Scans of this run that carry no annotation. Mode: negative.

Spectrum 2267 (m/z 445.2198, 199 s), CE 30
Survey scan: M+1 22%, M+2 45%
strong (>30%): 83.610 144.666 227.231 331.267

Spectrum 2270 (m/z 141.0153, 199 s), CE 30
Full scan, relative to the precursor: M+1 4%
strong (>30%): 80.108 80.311 83.083 83.642 84.644 121.398

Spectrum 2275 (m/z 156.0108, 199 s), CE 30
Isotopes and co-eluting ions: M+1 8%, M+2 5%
strong (>30%): 92.049 156.011
weak (<5%): 78.972 79.979

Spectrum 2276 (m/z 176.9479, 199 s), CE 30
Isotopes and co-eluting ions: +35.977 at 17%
strong (>30%): 156.942
medium (5-30%): 94.979 158.938 176.948

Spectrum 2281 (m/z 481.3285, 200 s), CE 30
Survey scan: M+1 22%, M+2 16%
strong (>30%): 162.899 166.433 213.419 391.234

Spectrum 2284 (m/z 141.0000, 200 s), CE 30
strong (>30%): 90.609 134.913

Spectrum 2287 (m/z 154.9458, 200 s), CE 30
strong (>30%): 154.946
weak (<5%): 72.991

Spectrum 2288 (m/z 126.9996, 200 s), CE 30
strong (>30%): 113.600 117.042 123.157

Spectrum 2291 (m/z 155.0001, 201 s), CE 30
strong (>30%): 72.992 81.934 81.970 126.077

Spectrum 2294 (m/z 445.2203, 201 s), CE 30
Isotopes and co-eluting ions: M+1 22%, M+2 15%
strong (>30%): 113.914 138.095 170.944 304.216 313.256 331.266

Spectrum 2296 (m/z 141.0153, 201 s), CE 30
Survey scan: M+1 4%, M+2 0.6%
strong (>30%): 72.028 90.988 96.865 98.955 99.074 99.896 110.842 119.981 125.139 135.079

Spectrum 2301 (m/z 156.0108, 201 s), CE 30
strong (>30%): 92.049 156.011
weak (<5%): 78.972 79.979

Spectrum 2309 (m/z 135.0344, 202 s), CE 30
strong (>30%): 77.708 116.662

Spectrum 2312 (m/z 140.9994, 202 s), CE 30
strong (>30%): 73.013 86.656 91.584

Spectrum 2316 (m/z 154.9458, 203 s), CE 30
strong (>30%): 154.946
weak (<5%): 72.991

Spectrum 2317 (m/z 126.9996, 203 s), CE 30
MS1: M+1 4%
strong (>30%): 79.082 96.945 97.883

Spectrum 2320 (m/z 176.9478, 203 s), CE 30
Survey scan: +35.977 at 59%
strong (>30%): 156.941
medium (5-30%): 94.979 158.937 176.948

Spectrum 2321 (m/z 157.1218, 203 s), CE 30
strong (>30%): 113.925 157.122
medium (5-30%): 96.975 98.938
weak (<5%): 75.007 93.052

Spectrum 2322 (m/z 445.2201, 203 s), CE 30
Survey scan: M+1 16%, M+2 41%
strong (>30%): 201.777 313.256 331.265
medium (5-30%): 76.965 201.796 211.229 230.159 235.795 243.089 327.144

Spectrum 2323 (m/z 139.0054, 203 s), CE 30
strong (>30%): 96.958
medium (5-30%): 139.005

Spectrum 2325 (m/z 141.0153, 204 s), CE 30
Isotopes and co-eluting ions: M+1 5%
strong (>30%): 94.425 141.018

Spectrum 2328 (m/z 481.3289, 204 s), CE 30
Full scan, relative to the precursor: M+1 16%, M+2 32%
strong (>30%): 256.314 391.236
medium (5-30%): 377.853 420.262

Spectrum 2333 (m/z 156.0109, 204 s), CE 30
strong (>30%): 92.049 156.011
weak (<5%): 78.972 79.980

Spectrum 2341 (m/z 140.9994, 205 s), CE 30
strong (>30%): 76.723 99.083

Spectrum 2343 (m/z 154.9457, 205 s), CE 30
strong (>30%): 154.946
weak (<5%): 72.991

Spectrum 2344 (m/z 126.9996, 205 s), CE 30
strong (>30%): 70.791 76.952 102.001 112.526

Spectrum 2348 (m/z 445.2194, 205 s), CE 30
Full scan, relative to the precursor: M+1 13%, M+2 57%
strong (>30%): 201.258 309.749 313.257 331.266

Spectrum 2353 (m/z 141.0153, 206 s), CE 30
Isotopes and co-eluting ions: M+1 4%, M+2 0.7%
strong (>30%): 95.236 137.041

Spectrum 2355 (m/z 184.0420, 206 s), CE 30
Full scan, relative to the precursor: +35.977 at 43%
strong (>30%): 184.042
medium (5-30%): 166.032
weak (<5%): 76.969 94.979

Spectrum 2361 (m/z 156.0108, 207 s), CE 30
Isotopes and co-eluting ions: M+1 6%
strong (>30%): 92.049 156.011
weak (<5%): 78.972 79.979

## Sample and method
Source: Homo sapiens
Instrument: Thermo Q Exactive Plus Orbitrap
Preparation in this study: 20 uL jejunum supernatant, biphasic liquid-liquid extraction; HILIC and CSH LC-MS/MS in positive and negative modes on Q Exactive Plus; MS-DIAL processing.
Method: CSH, negative mode
Time: time point 2
Material: jejunum lumen supernatant
Run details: factor: Time point 2
Project: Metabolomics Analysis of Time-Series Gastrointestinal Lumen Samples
